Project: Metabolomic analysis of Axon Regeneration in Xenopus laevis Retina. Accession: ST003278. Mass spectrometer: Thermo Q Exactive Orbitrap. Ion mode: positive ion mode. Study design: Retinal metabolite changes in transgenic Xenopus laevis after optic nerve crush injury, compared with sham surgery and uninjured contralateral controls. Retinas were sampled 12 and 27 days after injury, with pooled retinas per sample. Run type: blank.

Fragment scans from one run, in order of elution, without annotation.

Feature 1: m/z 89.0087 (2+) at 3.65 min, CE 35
55.5453 25
56.6123 24
57.3035 21
65.4783 24
66.0237 23
70.5719 27
71.3590 23
71.6492 23
72.0451 100
72.4912 24
74.8394 23
79.2086 26
86.5073 38
91.7064 27
91.8611 77
91.8643 75
95.6219 25
105.1196 23
110.2993 32
138.9128 29
158.7841 34
169.7849 25

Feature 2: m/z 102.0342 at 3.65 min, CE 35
60.0451 100
61.0291 36
61.0403 17
61.0421 14
61.0484 89
74.0970 2

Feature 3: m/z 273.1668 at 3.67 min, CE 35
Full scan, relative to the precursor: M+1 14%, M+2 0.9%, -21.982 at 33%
273.1355 1
273.1421 1
273.1667 100
273.1975 1

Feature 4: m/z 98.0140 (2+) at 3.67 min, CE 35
56.0502 12
57.0454 100
62.0062 10
63.6843 11
65.3596 10
71.4844 10
86.1549 12
87.0927 10
87.6560 14
87.6582 18
131.3734 11
156.7331 11
158.8053 11
159.0969 12
171.7593 14
175.1671 10
180.0026 12
180.9714 13
183.0694 11
195.6586 16
195.8153 12
196.2902 14

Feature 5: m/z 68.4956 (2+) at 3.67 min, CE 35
50.1817 28
50.9205 29
54.5168 30
58.4879 33
65.2048 30
70.9596 32
71.6265 36
79.3816 30
87.6538 68
87.6572 64
91.8630 100
108.0413 42
108.9663 37
110.3871 38
114.0618 33
125.4357 35

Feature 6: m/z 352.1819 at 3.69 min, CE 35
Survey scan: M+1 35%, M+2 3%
74.0970 100
219.0566 7
279.0927 34

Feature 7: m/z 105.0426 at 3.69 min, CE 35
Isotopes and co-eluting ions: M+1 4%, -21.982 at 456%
51.9697 2
54.9537 3
55.9951 2
58.9869 2
59.9285 2
64.0164 100
83.8789 2
91.8627 3

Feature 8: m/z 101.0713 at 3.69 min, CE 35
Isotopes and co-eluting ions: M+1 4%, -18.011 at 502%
60.0451 100

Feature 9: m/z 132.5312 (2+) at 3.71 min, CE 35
72.0814 100
88.5036 5
89.0024 4
98.0075 3
100.0114 7
100.5102 8
109.5154 3
111.5192 5
112.0180 7
117.9596 5
158.9859 3

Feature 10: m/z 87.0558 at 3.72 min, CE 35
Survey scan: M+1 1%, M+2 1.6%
54.0387 8
62.0327 8
70.0658 100
74.0970 15
87.0558 42

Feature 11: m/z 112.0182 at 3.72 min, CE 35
57.0454 4
62.0589 3
69.0706 3
70.0657 6
71.0610 100
72.0642 3
78.0635 3
78.9586 3
95.0689 4
109.1053 3

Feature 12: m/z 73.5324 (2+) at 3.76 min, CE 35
56.0502 100

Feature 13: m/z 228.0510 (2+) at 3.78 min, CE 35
95.0860 23
100.9570 20
109.1015 14
112.9670 15
116.9519 86
117.9596 61
118.9675 65
134.9622 37
135.9701 14
141.9832 42
142.9910 25
145.9542 21
149.9870 15
157.9783 16
158.9860 20
163.9648 84
169.0457 16
186.9807 100
205.0351 21
216.5432 21
219.0567 22
228.0512 25

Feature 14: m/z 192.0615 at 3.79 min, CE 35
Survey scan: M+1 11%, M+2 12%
68.9828 5
82.0143 11
86.9932 10
100.0246 25
105.0035 9
110.0088 18
118.0350 7
123.0404 12
128.0192 100
141.0507 3
146.0296 16
151.0351 77
169.0456 8
170.0659 4
192.0614 4

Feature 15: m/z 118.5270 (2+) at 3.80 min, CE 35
58.0658 25
59.0498 3
60.0451 100
71.9409 3
72.0449 5
72.0814 17
73.0483 3
74.0970 6
87.6558 4
91.8622 4
100.1124 38
101.1157 4
112.9670 10
153.9935 3

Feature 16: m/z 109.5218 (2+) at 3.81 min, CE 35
61.2551 28
62.0524 36
62.8369 30
69.5615 30
70.6558 31
75.3043 31
75.3781 31
76.5807 33
87.6556 100
91.8635 35
94.0333 33
94.0769 30
116.9341 30
119.7819 34
122.9816 33
125.5044 40
131.3350 31
131.3556 29
138.7714 31
142.3907 35
145.2820 33
219.2932 34

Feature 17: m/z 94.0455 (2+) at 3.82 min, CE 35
53.2744 32
55.6191 37
62.0576 42
63.3234 35
63.9105 35
67.5563 38
70.5133 37
70.5958 56
71.1541 39
73.8906 41
78.9789 43
86.9976 44
87.6580 40
87.6603 100
131.3043 44
150.8430 40
155.4919 41
158.7839 43
159.0810 39
164.8191 42
174.1046 39

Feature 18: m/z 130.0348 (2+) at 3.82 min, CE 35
71.9409 6
74.9982 4
77.5008 10
86.5061 93
87.0046 3
87.0077 4
89.0087 9
95.5113 11
98.0139 76
98.5123 3
98.5156 5
107.0190 3
107.5294 2
109.5218 32
110.0235 3
112.9670 100
113.9640 3
153.9932 16

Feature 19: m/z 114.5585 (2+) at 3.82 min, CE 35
62.0245 5
71.0297 100
71.5299 11
71.5317 2
73.5323 12
74.0606 30
74.0970 45
80.0349 21
82.0143 7
82.5376 86
83.0376 10
91.5428 17
91.8632 3
92.0433 3
94.0455 51
94.5462 4
100.0246 11
103.0506 4
103.5608 4
114.5587 6
118.0349 2
123.0404 7

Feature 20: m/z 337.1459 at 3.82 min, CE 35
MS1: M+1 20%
59.0611 100
219.0566 4
279.0927 19

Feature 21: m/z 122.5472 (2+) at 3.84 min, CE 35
56.9655 100
67.5105 4
70.0133 15
76.5156 6
79.0184 56
79.5201 6
81.5212 6
87.6520 5
87.6545 7
87.6570 7
88.0237 40
90.5264 42
97.9918 4
99.5314 20
102.0343 11
105.5471 4
111.0393 9
112.2559 5
143.4095 5
196.1275 4
196.2816 4
197.2324 4

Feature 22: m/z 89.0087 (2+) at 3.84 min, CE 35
50.8742 24
50.9047 28
51.7831 26
52.7720 29
57.5586 32
64.0166 30
67.0926 30
68.8641 31
72.0450 64
79.7843 36
82.5717 39
91.8626 100
93.9754 39
110.3365 32
158.9716 31
174.1401 37

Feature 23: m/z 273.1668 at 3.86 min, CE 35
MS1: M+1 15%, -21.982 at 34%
273.1351 1
273.1666 100
273.1905 1
273.1976 1

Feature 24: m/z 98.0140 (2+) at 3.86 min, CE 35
53.3748 6
56.0502 10
56.8236 6
57.0455 100
57.0535 13
62.0507 7
62.1502 6
65.6523 6
70.0659 9
70.2916 6
70.6542 5
87.6541 18
94.0843 7
110.1611 8
121.8515 6
140.0796 8
158.8943 8

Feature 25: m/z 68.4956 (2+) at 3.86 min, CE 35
52.9197 50
54.9633 48
55.0594 46
59.0622 46
59.2036 54
66.0166 47
73.4725 56
74.2438 53
80.9434 51
87.6536 79
87.6560 100
93.6982 53
110.3755 52
113.9954 55
117.9268 56

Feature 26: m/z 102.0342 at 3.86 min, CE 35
53.0029 2
60.0451 100
61.0291 44
61.0403 19
61.0421 16
61.0484 93
74.0970 3

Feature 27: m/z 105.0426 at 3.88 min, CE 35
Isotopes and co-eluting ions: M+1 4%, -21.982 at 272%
64.0165 100
70.0633 2
81.0560 2

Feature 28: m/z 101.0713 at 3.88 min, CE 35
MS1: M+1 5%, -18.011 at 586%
60.0451 100

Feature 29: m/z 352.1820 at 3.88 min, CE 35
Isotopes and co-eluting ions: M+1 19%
74.0970 100
219.0566 8
279.0928 38

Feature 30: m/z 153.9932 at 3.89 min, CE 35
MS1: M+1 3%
57.0706 6
71.9409 28
89.0024 9
90.0012 17
98.0075 5
99.0064 9
101.0118 6
112.0181 31
112.9669 29
113.0169 59
113.1075 100
117.9595 14
119.9572 23
122.0220 4
130.9773 7
133.0326 4
135.9700 5
137.9674 7
140.9752 6
142.9730 10
147.0501 5
153.9931 9

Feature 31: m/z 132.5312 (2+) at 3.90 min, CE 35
72.0814 100
88.5037 3
89.0025 4
98.0075 3
100.0114 4
100.5103 5
111.5191 2
112.0181 6
117.9597 3

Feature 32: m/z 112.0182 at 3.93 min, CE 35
57.0456 3
62.0912 2
70.0657 6
70.0738 3
71.0610 100
95.0244 5
100.0116 4

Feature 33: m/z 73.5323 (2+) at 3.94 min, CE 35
56.0502 100

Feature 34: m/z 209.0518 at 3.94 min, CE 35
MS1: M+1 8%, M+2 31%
84.9601 32
85.9635 4
102.9705 4
103.9831 5
121.0165 2
121.9934 17
125.9862 7
126.9896 2
126.9987 7
140.0038 6
143.9965 7
144.0322 5
145.0092 100
145.0352 3
163.0197 53
167.0126 6
167.0483 5
168.0251 84
168.0509 3
186.0356 29
187.0557 4
209.0515 19

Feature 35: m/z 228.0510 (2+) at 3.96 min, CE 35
95.0859 22
100.9569 19
109.1014 15
112.9669 33
116.9518 83
117.9596 67
118.9674 67
134.9621 47
141.9832 46
142.9910 37
145.9541 24
146.0296 17
149.9870 45
157.9779 18
158.9861 19
163.9647 100
169.0456 16
186.9806 95
205.0351 32
216.5431 28
219.0566 56
228.0507 23

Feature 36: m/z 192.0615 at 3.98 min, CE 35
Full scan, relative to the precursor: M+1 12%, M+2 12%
68.9828 5
82.0142 10
86.9931 9
100.0246 22
105.0035 7
110.0088 18
118.0350 5
123.0403 10
128.0192 100
141.0507 3
146.0296 18
151.0350 79
169.0455 8
170.0659 5
192.0614 5

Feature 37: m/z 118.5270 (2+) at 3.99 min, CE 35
58.0659 27
59.0498 4
60.0451 100
71.9409 3
72.0814 15
73.0483 3
74.0971 6
76.0399 2
87.6609 2
91.8615 3
100.1124 36
101.1159 3
112.9669 9
153.9931 4

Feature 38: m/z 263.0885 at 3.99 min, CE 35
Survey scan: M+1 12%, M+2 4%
59.0498 2
59.0610 3
91.8629 2
98.9756 20
109.0108 5
116.9860 11
134.9962 7
140.0016 10
152.0618 2
154.0775 43
158.0123 10
181.0282 8
184.0334 4
185.0417 17
186.0495 61
263.0883 100

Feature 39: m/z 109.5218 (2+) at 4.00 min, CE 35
57.4848 30
69.0453 51
79.3082 32
85.2882 32
86.5060 90
87.6601 63
87.6625 33
87.6638 32
93.7957 41
94.0095 33
94.1058 39
98.0139 60
112.9669 100
130.9715 40
152.5558 34
157.2386 37
159.0563 38
172.4626 33
190.8672 35
194.5001 32
196.1204 34
197.2355 44

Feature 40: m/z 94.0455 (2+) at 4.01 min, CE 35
59.0778 35
64.4603 34
66.4330 30
66.4470 32
71.0013 31
71.0297 100
78.8044 34
82.5375 53
87.6620 78
91.8621 42
99.2227 30
100.0246 44
108.9915 36
110.0900 45
110.0939 42
113.8034 34
113.8883 34
131.2482 40
131.6333 36
158.9537 42
165.5223 36
184.8741 39

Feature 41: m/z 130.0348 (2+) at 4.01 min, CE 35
65.9929 3
71.9408 5
74.9981 4
77.5008 13
86.5060 100
87.0045 4
87.0077 4
89.0087 13
95.5112 13
98.0139 85
98.5123 3
98.5156 5
107.0191 2
107.5292 3
109.5217 40
110.0201 2
110.0235 3
112.9669 79
153.9931 15

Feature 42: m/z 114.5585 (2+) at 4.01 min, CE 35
59.5218 3
62.0245 8
71.0297 100
71.5299 9
73.5323 6
74.0606 20
74.0970 22
80.0349 23
80.5350 3
82.0143 6
82.5375 85
83.0379 8
83.0393 2
91.5428 11
92.0529 3
94.0454 42
94.5469 4
100.0246 11
103.0505 3
114.5585 5
118.0350 3
123.0404 6

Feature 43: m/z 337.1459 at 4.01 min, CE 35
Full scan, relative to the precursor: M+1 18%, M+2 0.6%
59.0611 100
219.0565 3
279.0927 19

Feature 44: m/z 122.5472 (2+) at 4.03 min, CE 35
56.9655 100
61.0079 4
62.1524 3
70.0132 9
79.0184 64
81.5211 7
87.6571 9
88.0236 41
90.5263 31
91.0280 4
91.5430 4
97.0288 4
97.9918 3
99.5314 20
102.0341 10
109.0471 3
110.2309 3
117.9745 3
122.5467 5
158.9154 3
193.4419 3
195.7329 4

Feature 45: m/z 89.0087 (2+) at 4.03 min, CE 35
50.4793 47
61.5601 42
62.1314 42
72.0450 100
79.4823 41
80.7145 44
80.8172 47
91.8633 86
119.3484 43
120.3988 45
163.3891 41
173.8185 46
173.9801 46

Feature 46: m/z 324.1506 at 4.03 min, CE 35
84.9601 2
189.9515 4
201.0458 4
207.9621 20
219.0565 25
230.9779 7
231.9619 4
233.9776 6
249.9723 8
256.9934 2
259.9568 12
272.9882 3
277.9673 23
279.0926 100
282.9724 9
300.9832 15

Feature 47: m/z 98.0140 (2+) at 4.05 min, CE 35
52.1177 6
54.3547 6
54.7637 7
56.0502 10
57.0454 100
57.0536 15
57.0705 8
58.2056 6
61.1972 6
68.2015 6
70.0657 18
70.9449 6
79.5875 6
87.6546 9
87.6570 15
87.6603 9
91.8621 19
93.9818 8
105.0926 6
108.7958 8
164.5812 8
195.6309 8

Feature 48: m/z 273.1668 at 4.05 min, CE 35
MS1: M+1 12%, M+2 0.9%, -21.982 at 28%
64.0164 1
273.1667 100

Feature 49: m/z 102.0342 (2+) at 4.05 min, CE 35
53.0029 2
60.0451 100
61.0291 57
61.0403 19
61.0421 15
61.0484 92
74.0970 3

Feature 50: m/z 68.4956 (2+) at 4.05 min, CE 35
56.1669 45
61.8812 43
73.3294 51
87.6580 80
87.7026 45
91.8633 100
98.2096 41
104.4689 42
110.7697 48
131.2560 50

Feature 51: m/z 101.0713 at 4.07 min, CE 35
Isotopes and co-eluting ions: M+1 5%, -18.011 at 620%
60.0451 100

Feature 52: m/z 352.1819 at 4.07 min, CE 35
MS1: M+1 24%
74.0970 100
219.0567 8
279.0928 41

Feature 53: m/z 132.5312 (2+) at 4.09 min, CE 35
72.0814 100
87.6546 2
88.5037 2
89.0024 4
91.8621 2
98.0077 5
100.0114 3
100.5103 5
112.0182 3
117.9597 5
158.9861 2

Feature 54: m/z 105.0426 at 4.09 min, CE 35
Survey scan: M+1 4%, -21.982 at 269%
50.9257 2
54.9769 2
54.9907 3
64.0164 100
101.9992 2

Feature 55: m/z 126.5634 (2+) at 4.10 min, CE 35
57.0455 3
57.0706 2
58.0659 7
81.0703 3
83.0346 4
84.0813 100
84.9117 4
85.0765 33
85.5370 2
86.0606 67
86.0969 7
87.6622 3
91.8626 3
94.5424 12
103.0243 4
106.0503 13
109.0762 24
109.1015 6
123.0401 2
147.0501 3
167.3418 2
172.0818 3

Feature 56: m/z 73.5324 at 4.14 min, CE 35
53.0029 8
53.3925 4
55.8373 5
56.0502 100
57.0342 20
57.0706 34
58.0658 10
61.8128 5
62.0430 4
65.5314 4
65.8926 4
68.5991 4
70.6750 5

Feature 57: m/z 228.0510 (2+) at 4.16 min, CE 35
76.9335 14
81.0704 10
95.0859 15
100.9571 16
109.1013 10
116.9519 72
117.9597 57
118.9675 55
134.9621 39
141.9832 32
142.9909 27
145.9541 21
149.9871 20
150.9568 10
157.9781 19
158.9859 15
163.9648 84
186.9807 100
205.0351 11
216.5432 13
219.0567 21
228.0509 12

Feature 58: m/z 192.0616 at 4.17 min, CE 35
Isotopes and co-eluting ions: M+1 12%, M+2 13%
68.9828 5
82.0143 11
86.9932 10
100.0247 23
105.0035 9
110.0089 19
118.0350 6
123.0404 11
128.0192 100
141.0507 3
146.0296 17
151.0351 76
169.0456 8
170.0659 5
192.0614 4

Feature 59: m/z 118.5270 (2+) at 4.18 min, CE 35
58.0659 31
59.0498 4
60.0451 100
71.9408 2
72.0450 2
72.0814 12
73.0483 3
74.0971 6
76.0398 2
87.6563 3
100.0397 3
100.1124 34
112.9670 11
153.9931 3

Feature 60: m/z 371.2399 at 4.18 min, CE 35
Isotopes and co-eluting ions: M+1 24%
51.9992 2
80.9482 3
81.0829 2
84.9600 4
89.0602 3
91.8623 8
140.0018 4
146.8690 2
154.9770 2
181.0607 2
185.0418 11
196.0393 3
248.0591 3
249.2888 2
271.9269 3
294.0525 14
325.1743 3
329.1926 8
371.2395 100

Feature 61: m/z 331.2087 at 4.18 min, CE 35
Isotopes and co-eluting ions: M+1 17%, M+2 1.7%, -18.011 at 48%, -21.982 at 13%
98.9845 1
131.9612 6
142.0348 2
149.9718 4
154.9772 3
165.0506 1
172.9877 1
196.0037 1
196.8601 1
214.8708 1
238.8706 1
256.8809 5
266.8653 2
279.8972 1
284.8757 9
285.8799 1
289.8799 1
307.8917 5
331.2084 100

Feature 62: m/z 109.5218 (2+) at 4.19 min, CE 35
50.3306 34
53.6213 35
61.8077 34
61.9787 35
69.6310 36
70.4579 38
86.5060 51
87.6534 44
87.6569 72
87.6593 42
112.9670 100
123.7555 37
131.2323 41
131.2685 45
136.2746 38
138.3599 36
157.5709 39
163.2677 35
172.0089 48
174.2781 39
186.0870 39
195.9605 47

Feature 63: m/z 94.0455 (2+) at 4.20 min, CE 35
54.0041 53
62.1286 57
62.5675 64
80.7993 53
87.6581 100
87.6611 92
91.8625 89
106.2508 68
108.2931 58
110.3820 60
113.3930 69
116.7157 66
121.5173 61
123.1837 65
126.8546 70
131.0314 67
131.3613 66
144.9987 55
145.8010 61
158.8747 60
159.1953 66
179.0483 69
